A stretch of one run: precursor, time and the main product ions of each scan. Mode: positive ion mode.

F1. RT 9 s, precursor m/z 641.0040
mass 202.9488 y 19
mass 226.8927 y 20
mass 248.9821 y 22
mass 333.9379 y 16
mass 393.9691 y 22
mass 438.8456 y 21
mass 446.1093 y 17
mass 473.1483 y 15
mass 481.0300 y 19
mass 490.8226 y 17
mass 497.8722 y 17
mass 506.2538 y 17
mass 540.0048 y 20
mass 541.9902 y 16
mass 547.1741 y 16
mass 582.0174 y 28
mass 602.0206 y 100
mass 637.9912 y 26

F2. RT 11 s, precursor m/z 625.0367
mass 331.9537 y 2
mass 393.9691 y 3
mass 413.9764 y 2
mass 455.9854 y 3
mass 475.9930 y 4
mass 477.9882 y 6
mass 540.0059 y 15
mass 541.0077 y 3
mass 558.0145 y 3
mass 622.0286 y 100
mass 623.0315 y 33

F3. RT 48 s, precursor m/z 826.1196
mass 146.0606 y 2
mass 188.0703 y 29
mass 189.0751 y 4
mass 205.0962 y 9
mass 622.0292 y 100
mass 623.0330 y 13
mass 624.0320 y 2

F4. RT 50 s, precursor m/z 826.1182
mass 146.0609 y 2
mass 188.0704 y 29
mass 189.0743 y 4
mass 205.0964 y 7
mass 622.0289 y 100
mass 623.0322 y 12
mass 624.0317 y 2

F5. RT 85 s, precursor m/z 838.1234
mass 144.0837 y 13
mass 150.0456 y 6
mass 217.0969 y 34
mass 282.1740 y 5
mass 474.9629 y 7
mass 549.0365 y 6
mass 570.1201 y 6
mass 580.5676 y 7
mass 622.0300 y 100
mass 622.2297 y 6
mass 623.0297 y 10
mass 624.0311 y 6
mass 629.5311 y 6
mass 630.0477 y 6
mass 639.2308 y 8
mass 661.1257 y 5
mass 663.5165 y 7
mass 721.0458 y 5

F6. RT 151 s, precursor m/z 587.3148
mass 99.1030 y 6
mass 205.0674 y 5
mass 216.0973 y 22
mass 243.1116 y 10
mass 248.1619 y 6
mass 263.0986 y 5
mass 301.0714 y 100
mass 302.0747 y 13
mass 303.0727 y 13
mass 356.1511 y 5
mass 396.1962 y 7
mass 445.2193 y 6
mass 495.2186 y 6
mass 514.1893 y 6
mass 539.1882 y 6
mass 558.0198 y 14
mass 568.9616 y 5
mass 581.2048 y 6

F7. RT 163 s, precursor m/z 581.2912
mass 102.0924 y 12
mass 118.0681 y 16
mass 123.1189 y 3
mass 137.0614 y 3
mass 207.0772 y 4
mass 280.1021 y 3
mass 302.1962 y 11
mass 324.0595 y 3
mass 328.1536 y 3
mass 370.0852 y 3
mass 401.1506 y 3
mass 406.1906 y 3
mass 422.1996 y 3
mass 441.3299 y 4
mass 501.3359 y 100
mass 502.3377 y 27
mass 503.3340 y 12
mass 581.2909 y 30

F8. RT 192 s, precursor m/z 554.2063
mass 86.0981 y 6
mass 129.1043 y 6
mass 130.0860 y 6
mass 136.0773 y 12
mass 158.0910 y 5
mass 164.1074 y 6
mass 182.0972 y 18
mass 183.1031 y 100
mass 184.1054 y 12
mass 197.1207 y 6
mass 198.1299 y 6
mass 227.0052 y 6
mass 242.1435 y 6
mass 244.0609 y 6
mass 245.1178 y 6
mass 253.0850 y 7
mass 331.0887 y 6
mass 374.1312 y 6

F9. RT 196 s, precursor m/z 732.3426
mass 173.0889 y 16
mass 175.1185 y 15
mass 182.0939 y 15
mass 183.1028 y 100
mass 242.1526 y 13
mass 288.0838 y 19
mass 315.1008 y 11
mass 341.1828 y 14
mass 359.1232 y 25
mass 402.1609 y 16
mass 412.1520 y 20
mass 430.1549 y 24
mass 558.2141 y 11
mass 609.2626 y 21
mass 622.0253 y 18
mass 722.3755 y 16
mass 723.3463 y 17
mass 732.3381 y 18

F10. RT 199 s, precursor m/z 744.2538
mass 183.1147 y 2
mass 196.1127 y 11
mass 197.1179 y 100
mass 198.1213 y 15
mass 199.1237 y 3

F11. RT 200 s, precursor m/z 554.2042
mass 182.0975 y 7
mass 183.1027 y 100
mass 184.1063 y 13
mass 197.1190 y 14

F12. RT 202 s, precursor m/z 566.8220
mass 120.0795 y 5
mass 172.1122 y 6
mass 183.1043 y 3
mass 196.1133 y 17
mass 197.1175 y 100
mass 198.1243 y 5
mass 201.1136 y 3
mass 217.1378 y 12
mass 218.1308 y 3
mass 245.0785 y 3
mass 245.1313 y 3
mass 256.0826 y 3
mass 261.1544 y 3
mass 276.1375 y 3
mass 302.1534 y 3
mass 417.1213 y 3
mass 457.2413 y 3
mass 548.2827 y 3

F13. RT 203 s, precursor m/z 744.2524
mass 196.1129 y 10
mass 197.1179 y 100
mass 198.1214 y 15

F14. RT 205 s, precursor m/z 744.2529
mass 196.1117 y 14
mass 197.1182 y 100
mass 198.1217 y 11

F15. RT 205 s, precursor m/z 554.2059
mass 136.0744 y 2
mass 182.0967 y 10
mass 183.1026 y 100
mass 184.1060 y 12

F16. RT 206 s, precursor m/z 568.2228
mass 183.1000 y 2
mass 196.1115 y 12
mass 197.1180 y 100
mass 198.1205 y 12

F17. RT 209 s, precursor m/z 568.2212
mass 182.0939 y 2
mass 183.1021 y 3
mass 196.1114 y 13
mass 197.1182 y 100
mass 198.1215 y 15

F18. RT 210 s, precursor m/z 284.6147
mass 99.0648 y 9
mass 108.0744 y 9
mass 147.0811 y 6
mass 167.0894 y 6
mass 180.0829 y 11
mass 182.0952 y 13
mass 183.1025 y 100
mass 184.0707 y 6
mass 184.1079 y 18
mass 196.0759 y 6
mass 197.1183 y 94
mass 198.1255 y 13
mass 199.1488 y 7
mass 200.1053 y 10
mass 202.0635 y 7
mass 211.0981 y 10
mass 222.0868 y 8
mass 226.1214 y 11

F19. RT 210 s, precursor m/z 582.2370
mass 116.0712 y 3
mass 136.0748 y 6
mass 137.0581 y 5
mass 177.0525 y 4
mass 195.1053 y 3
mass 197.1172 y 16
mass 201.1252 y 4
mass 210.1274 y 17
mass 211.1335 y 100
mass 212.1388 y 20
mass 225.1224 y 3
mass 229.0983 y 3
mass 251.1154 y 3
mass 357.1987 y 3
mass 451.1568 y 4
mass 531.0848 y 3
mass 558.0186 y 3
mass 567.1202 y 3

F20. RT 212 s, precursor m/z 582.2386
mass 196.1142 y 4
mass 197.1183 y 13
mass 198.1261 y 2
mass 210.1261 y 12
mass 211.1335 y 100
mass 212.1366 y 17
mass 456.2762 y 3

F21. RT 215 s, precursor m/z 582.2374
mass 197.1190 y 6
mass 210.1270 y 11
mass 211.1346 y 100
mass 212.1367 y 17

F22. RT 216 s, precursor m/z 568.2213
mass 196.1117 y 10
mass 197.1184 y 100
mass 198.1214 y 14

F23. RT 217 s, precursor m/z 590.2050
mass 86.0952 y 6
mass 120.0787 y 6
mass 129.1009 y 7
mass 169.0668 y 5
mass 183.1063 y 12
mass 185.1311 y 5
mass 196.1099 y 15
mass 197.1179 y 100
mass 198.1215 y 19
mass 201.1292 y 6
mass 228.1312 y 6
mass 263.1063 y 6
mass 263.1329 y 6
mass 274.1212 y 5
mass 359.1798 y 6
mass 516.2711 y 5
mass 573.2104 y 6
mass 587.2571 y 6

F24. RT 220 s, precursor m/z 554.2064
mass 182.0960 y 12
mass 183.1028 y 100
mass 184.1053 y 15
mass 410.2349 y 4

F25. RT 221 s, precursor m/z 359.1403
mass 132.0116 y 33
mass 156.0920 y 31
mass 157.0950 y 18
mass 160.0894 y 24
mass 176.0803 y 30
mass 177.0762 y 24
mass 182.0951 y 36
mass 183.1042 y 100
mass 184.0865 y 31
mass 184.1083 y 31
mass 185.0945 y 56
mass 186.1030 y 39
mass 198.0488 y 27
mass 200.0637 y 19
mass 206.0729 y 33
mass 250.0455 y 40
mass 287.0964 y 18
mass 305.1042 y 18

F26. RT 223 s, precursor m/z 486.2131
mass 81.0466 y 2
mass 110.0718 y 3
mass 156.0765 y 6
mass 182.0951 y 11
mass 183.1026 y 100
mass 184.1060 y 13
mass 294.1459 y 2
mass 351.1636 y 2
mass 411.2925 y 2
mass 438.2943 y 7
mass 439.2946 y 6
mass 467.2806 y 2
mass 484.3000 y 15

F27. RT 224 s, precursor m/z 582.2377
mass 210.1277 y 11
mass 211.1337 y 100
mass 212.1373 y 16

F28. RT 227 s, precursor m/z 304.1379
mass 81.0714 y 7
mass 146.0607 y 22
mass 151.0458 y 7
mass 155.0827 y 11
mass 161.0938 y 7
mass 173.0996 y 7
mass 175.0647 y 8
mass 180.1012 y 10
mass 181.0868 y 8
mass 182.0925 y 10
mass 183.1004 y 20
mass 184.1024 y 7
mass 195.1001 y 10
mass 196.1135 y 7
mass 197.1185 y 100
mass 198.1234 y 8
mass 211.1322 y 8
mass 257.0604 y 9

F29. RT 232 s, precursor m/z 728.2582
mass 86.0966 y 2
mass 183.1032 y 2
mass 196.1109 y 13
mass 197.1180 y 100
mass 198.1224 y 14
mass 199.1250 y 4

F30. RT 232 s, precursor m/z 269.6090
mass 131.0060 y 6
mass 155.0599 y 5
mass 158.0614 y 7
mass 165.0719 y 12
mass 166.0744 y 38
mass 167.0848 y 11
mass 168.0887 y 5
mass 170.0967 y 7
mass 173.1164 y 5
mass 182.0961 y 9
mass 183.1043 y 100
mass 184.1094 y 71
mass 185.1152 y 8
mass 199.0738 y 48
mass 209.1051 y 7
mass 223.0871 y 6
mass 225.1024 y 14
mass 246.1263 y 7

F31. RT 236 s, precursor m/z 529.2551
mass 120.0890 y 8
mass 159.0646 y 5
mass 182.0981 y 9
mass 183.1025 y 100
mass 184.1071 y 15
mass 193.0848 y 8
mass 211.1074 y 5
mass 225.0790 y 4
mass 227.1291 y 9
mass 239.1153 y 6
mass 240.1241 y 13
mass 241.1334 y 8
mass 353.2534 y 4
mass 380.1703 y 5
mass 428.2090 y 4
mass 450.2898 y 5
mass 475.1294 y 4
mass 527.2915 y 4

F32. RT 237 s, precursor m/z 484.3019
mass 110.0718 y 4
mass 131.0895 y 2
mass 156.0744 y 7
mass 182.0967 y 36
mass 183.1022 y 100
mass 184.1083 y 5
mass 193.1218 y 2
mass 199.1005 y 2
mass 201.1214 y 2
mass 211.1338 y 2
mass 251.1696 y 2
mass 272.1268 y 5
mass 388.2818 y 2
mass 438.2989 y 4
mass 440.2949 y 2
mass 466.2862 y 4
mass 484.2995 y 25

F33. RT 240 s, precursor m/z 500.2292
mass 196.1122 y 11
mass 197.1184 y 100
mass 198.1215 y 14

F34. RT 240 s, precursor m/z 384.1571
mass 146.0589 y 6
mass 147.0414 y 3
mass 182.0979 y 7
mass 183.1026 y 13
mass 185.1050 y 3
mass 196.1110 y 8
mass 197.1189 y 100
mass 198.1208 y 12
mass 198.1540 y 3
mass 230.1535 y 3
mass 232.1326 y 6
mass 247.0845 y 5
mass 256.1396 y 4
mass 289.1526 y 3
mass 291.0906 y 3
mass 342.1691 y 4
mass 365.1105 y 3
mass 365.3092 y 3

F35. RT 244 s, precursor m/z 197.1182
mass 126.9570 y 3
mass 129.0731 y 8
mass 152.0678 y 6
mass 153.0729 y 3
mass 154.0766 y 12
mass 155.0834 y 48
mass 156.0861 y 14
mass 166.0740 y 21
mass 167.0846 y 9
mass 168.0937 y 11
mass 180.0790 y 9
mass 181.0896 y 28
mass 182.0930 y 48
mass 183.0953 y 14
mass 194.0975 y 4
mass 194.1157 y 4
mass 195.1019 y 5
mass 197.1185 y 100

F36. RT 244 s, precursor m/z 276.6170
mass 83.0889 y 3
mass 119.0721 y 5
mass 146.0603 y 3
mass 169.0900 y 6
mass 171.1024 y 3
mass 172.1050 y 2
mass 182.0968 y 17
mass 183.1025 y 100
mass 184.1060 y 18
mass 185.1063 y 2
mass 196.1091 y 5
mass 197.1174 y 32
mass 198.1218 y 9
mass 272.1433 y 6

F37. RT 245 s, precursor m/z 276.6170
mass 92.0548 y 11
mass 116.9991 y 6
mass 119.0742 y 7
mass 143.1505 y 5
mass 147.0427 y 5
mass 156.0950 y 4
mass 169.0857 y 5
mass 182.0981 y 12
mass 183.1040 y 100
mass 184.1023 y 5
mass 195.0932 y 7
mass 195.1176 y 5
mass 196.1107 y 16
mass 197.1171 y 31
mass 198.1265 y 15
mass 202.9622 y 4
mass 215.1261 y 6
mass 243.1760 y 5

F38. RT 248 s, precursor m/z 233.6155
mass 146.0567 y 3
mass 163.0638 y 3
mass 165.0700 y 9
mass 166.0744 y 21
mass 167.0830 y 4
mass 168.0780 y 3
mass 172.0353 y 3
mass 174.0554 y 4
mass 181.0867 y 5
mass 182.0957 y 20
mass 183.1026 y 100
mass 184.1092 y 6
mass 197.1204 y 3
mass 198.0681 y 4
mass 199.0737 y 17

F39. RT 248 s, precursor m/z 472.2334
mass 182.0963 y 13
mass 183.1026 y 100
mass 184.1058 y 15

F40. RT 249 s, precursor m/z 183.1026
mass 116.0593 y 5
mass 130.0739 y 4
mass 140.0592 y 4
mass 141.0681 y 5
mass 142.0771 y 4
mass 143.0763 y 5
mass 152.0626 y 5
mass 153.0681 y 11
mass 154.0759 y 10
mass 157.0886 y 3
mass 165.0705 y 22
mass 166.0762 y 70
mass 167.0750 y 22
mass 168.0780 y 21
mass 169.0673 y 4
mass 180.0808 y 19
mass 181.0873 y 66
mass 183.1023 y 100

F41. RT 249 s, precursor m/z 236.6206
mass 146.0623 y 4
mass 147.0458 y 2
mass 154.0752 y 3
mass 162.0554 y 7
mass 163.0599 y 3
mass 165.0699 y 8
mass 166.0756 y 26
mass 167.0800 y 8
mass 168.0783 y 4
mass 169.0879 y 3
mass 181.0878 y 12
mass 182.0968 y 19
mass 183.1020 y 100
mass 184.0723 y 5
mass 184.1070 y 20
mass 199.0725 y 23
mass 200.0734 y 4
mass 202.0827 y 3

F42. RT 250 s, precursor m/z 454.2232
mass 110.0703 y 10
mass 116.0654 y 4
mass 167.0670 y 4
mass 182.0949 y 13
mass 183.1033 y 100
mass 184.1076 y 14
mass 211.1310 y 4
mass 245.0848 y 4
mass 247.1210 y 4
mass 262.7823 y 4
mass 274.1371 y 5
mass 333.1747 y 7
mass 351.1840 y 10
mass 352.1831 y 11
mass 369.1961 y 7
mass 445.2240 y 5
mass 452.1579 y 4
mass 452.3112 y 7

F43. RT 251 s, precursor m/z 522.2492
mass 147.1138 y 9
mass 173.1292 y 10
mass 182.0960 y 8
mass 183.1019 y 11
mass 195.1403 y 9
mass 197.1165 y 12
mass 211.1353 y 22
mass 233.1205 y 17
mass 234.1232 y 34
mass 235.1344 y 9
mass 340.1609 y 9
mass 448.3470 y 36
mass 449.3500 y 12
mass 504.1949 y 11
mass 504.3382 y 8
mass 519.4125 y 44
mass 520.4171 y 46
mass 522.2495 y 100

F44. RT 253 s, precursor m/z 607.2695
mass 183.1032 y 11
mass 207.1045 y 5
mass 210.1247 y 12
mass 211.0979 y 8
mass 211.1337 y 100
mass 212.1371 y 23
mass 225.1115 y 8
mass 226.1162 y 3
mass 279.1207 y 3
mass 316.1221 y 5

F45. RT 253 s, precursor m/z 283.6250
mass 119.0739 y 5
mass 158.0929 y 5
mass 182.0955 y 3
mass 183.1036 y 8
mass 196.1110 y 13
mass 197.1179 y 100
mass 198.1217 y 16
mass 199.1271 y 3
mass 210.1286 y 4
mass 211.1355 y 16
mass 212.1412 y 9
mass 214.1242 y 3

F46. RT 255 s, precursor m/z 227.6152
mass 116.0494 y 11
mass 142.0779 y 6
mass 144.0497 y 7
mass 154.0635 y 4
mass 165.0720 y 12
mass 166.0765 y 42
mass 166.1081 y 4
mass 167.0769 y 6
mass 172.0397 y 9
mass 174.0535 y 4
mass 180.0770 y 4
mass 181.0879 y 14
mass 182.0961 y 20
mass 183.1030 y 100
mass 184.1080 y 20
mass 189.0405 y 4
mass 199.0776 y 10
mass 201.0756 y 4

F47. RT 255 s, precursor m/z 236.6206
mass 92.0557 y 5
mass 116.0501 y 3
mass 144.0447 y 7
mass 146.0603 y 4
mass 165.0708 y 3
mass 166.0761 y 15
mass 167.0804 y 7
mass 168.0814 y 3
mass 172.0389 y 10
mass 174.0556 y 2
mass 180.0803 y 2
mass 181.0868 y 6
mass 182.0959 y 13
mass 183.1024 y 100
mass 184.1064 y 16
mass 199.0733 y 8
mass 200.0762 y 2

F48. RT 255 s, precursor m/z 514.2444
mass 196.1115 y 2
mass 197.1181 y 14
mass 198.1203 y 2
mass 210.1274 y 11
mass 211.0982 y 3
mass 211.1340 y 100
mass 212.1372 y 13

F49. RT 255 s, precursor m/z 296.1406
mass 120.0810 y 10
mass 155.0860 y 2
mass 164.0701 y 2
mass 182.0943 y 11
mass 183.1030 y 29
mass 184.1068 y 4
mass 196.1115 y 10
mass 197.1181 y 100
mass 198.1229 y 16
mass 230.1544 y 17
mass 231.1579 y 2
mass 232.1343 y 3

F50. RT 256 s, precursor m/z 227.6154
mass 91.0514 y 4
mass 116.0479 y 7
mass 134.0621 y 4
mass 144.0459 y 12
mass 146.0606 y 7
mass 162.0562 y 4
mass 165.0711 y 6
mass 166.0760 y 26
mass 166.1098 y 5
mass 167.0755 y 10
mass 168.0803 y 7
mass 172.0375 y 11
mass 181.0867 y 12
mass 182.0950 y 29
mass 183.1023 y 100
mass 184.1044 y 15
mass 185.1113 y 4
mass 199.0734 y 9

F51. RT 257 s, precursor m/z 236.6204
mass 92.0538 y 3
mass 116.0526 y 3
mass 144.0444 y 5
mass 146.0600 y 3
mass 165.0707 y 5
mass 166.0762 y 20
mass 167.0803 y 5
mass 172.0387 y 8
mass 174.0567 y 2
mass 180.0830 y 2
mass 181.0871 y 8
mass 182.0957 y 16
mass 183.1028 y 100
mass 184.1067 y 20
mass 199.0737 y 10
mass 200.0746 y 2

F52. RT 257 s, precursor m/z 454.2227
mass 110.0719 y 38
mass 111.0765 y 3
mass 123.0904 y 2
mass 140.0724 y 2
mass 152.0690 y 2
mass 156.0762 y 27
mass 177.0546 y 8
mass 182.0976 y 13
mass 183.1032 y 100
mass 184.1072 y 23
mass 197.1210 y 5
mass 309.1726 y 3
mass 355.1056 y 3
mass 406.3062 y 30
mass 407.3089 y 8
mass 408.3185 y 9
mass 434.2788 y 2
mass 452.3138 y 59

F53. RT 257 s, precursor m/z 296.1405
mass 103.0589 y 3
mass 120.0831 y 9
mass 121.0867 y 5
mass 142.0816 y 3
mass 150.9730 y 5
mass 181.0924 y 3
mass 182.0988 y 10
mass 183.1028 y 27
mass 184.1028 y 7
mass 196.1129 y 10
mass 197.1186 y 100
mass 198.1197 y 18
mass 208.1121 y 4
mass 209.0793 y 3
mass 209.1156 y 4
mass 230.1505 y 12
mass 231.1554 y 3
mass 239.1249 y 3

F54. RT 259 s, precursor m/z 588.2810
mass 183.1035 y 38
mass 184.1053 y 31
mass 197.1178 y 42
mass 207.1043 y 45
mass 220.1104 y 68
mass 221.1189 y 50
mass 233.1234 y 30
mass 237.1121 y 40
mass 255.1239 y 95
mass 263.1305 y 28
mass 281.1381 y 100
mass 282.1400 y 35
mass 301.1292 y 46
mass 508.2318 y 87
mass 509.2350 y 42
mass 534.2527 y 27
mass 544.2491 y 30
mass 552.2579 y 29

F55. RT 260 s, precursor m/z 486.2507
mass 182.0952 y 5
mass 183.1032 y 32
mass 184.1047 y 5
mass 196.1120 y 10
mass 197.1179 y 100
mass 198.1207 y 13
mass 318.2830 y 2

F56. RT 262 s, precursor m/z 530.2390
mass 182.0937 y 6
mass 183.1035 y 37
mass 184.0868 y 11
mass 196.1106 y 2
mass 197.1183 y 21
mass 198.1210 y 3
mass 223.1374 y 3
mass 224.1096 y 14
mass 225.1123 y 100
mass 226.1161 y 20
mass 227.1221 y 3
mass 240.1396 y 3
mass 241.1447 y 20
mass 242.1451 y 3
mass 335.2337 y 3

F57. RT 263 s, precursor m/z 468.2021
mass 182.0959 y 13
mass 183.1025 y 100
mass 184.1061 y 14

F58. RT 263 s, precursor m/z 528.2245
mass 137.0594 y 2
mass 180.0808 y 3
mass 182.0961 y 4
mass 183.1019 y 33
mass 184.0858 y 9
mass 197.1184 y 8
mass 224.1049 y 14
mass 225.1132 y 100
mass 226.1163 y 17
mass 240.1387 y 4
mass 241.1452 y 15
mass 271.1198 y 3
mass 346.0546 y 3
mass 355.2562 y 2
mass 429.7961 y 3
mass 447.2748 y 5
mass 464.1968 y 3
mass 494.3416 y 3

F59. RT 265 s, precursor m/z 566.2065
mass 136.0766 y 3
mass 183.1025 y 15
mass 184.0849 y 5
mass 194.0942 y 3
mass 195.1015 y 20
mass 196.1093 y 23
mass 197.1166 y 8
mass 210.0892 y 7
mass 211.0977 y 100
mass 212.1007 y 20
mass 251.1237 y 2
mass 261.1123 y 11
mass 276.0673 y 3
mass 277.0749 y 53
mass 278.0795 y 8
mass 279.0784 y 3
mass 279.1239 y 4
mass 550.2390 y 3

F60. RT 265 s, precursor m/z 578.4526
mass 171.1544 y 12
mass 183.1042 y 17
mass 188.1762 y 11
mass 197.1138 y 30
mass 209.1153 y 10
mass 211.0973 y 31
mass 211.1313 y 22
mass 225.1171 y 16
mass 235.0506 y 11
mass 517.3997 y 73
mass 518.4052 y 11
mass 524.4130 y 32
mass 525.4178 y 19
mass 542.4386 y 27
mass 543.4395 y 16
mass 560.4523 y 15
mass 561.4289 y 35
mass 578.4597 y 100

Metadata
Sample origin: Mus musculus
Instrument: impact
Study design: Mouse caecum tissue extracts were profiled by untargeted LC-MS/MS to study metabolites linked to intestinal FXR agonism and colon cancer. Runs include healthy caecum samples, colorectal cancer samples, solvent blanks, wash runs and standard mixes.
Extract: methanol-water (1:1)
Method: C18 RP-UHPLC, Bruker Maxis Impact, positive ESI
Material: caecum tissue
Health: healthy
Dataset: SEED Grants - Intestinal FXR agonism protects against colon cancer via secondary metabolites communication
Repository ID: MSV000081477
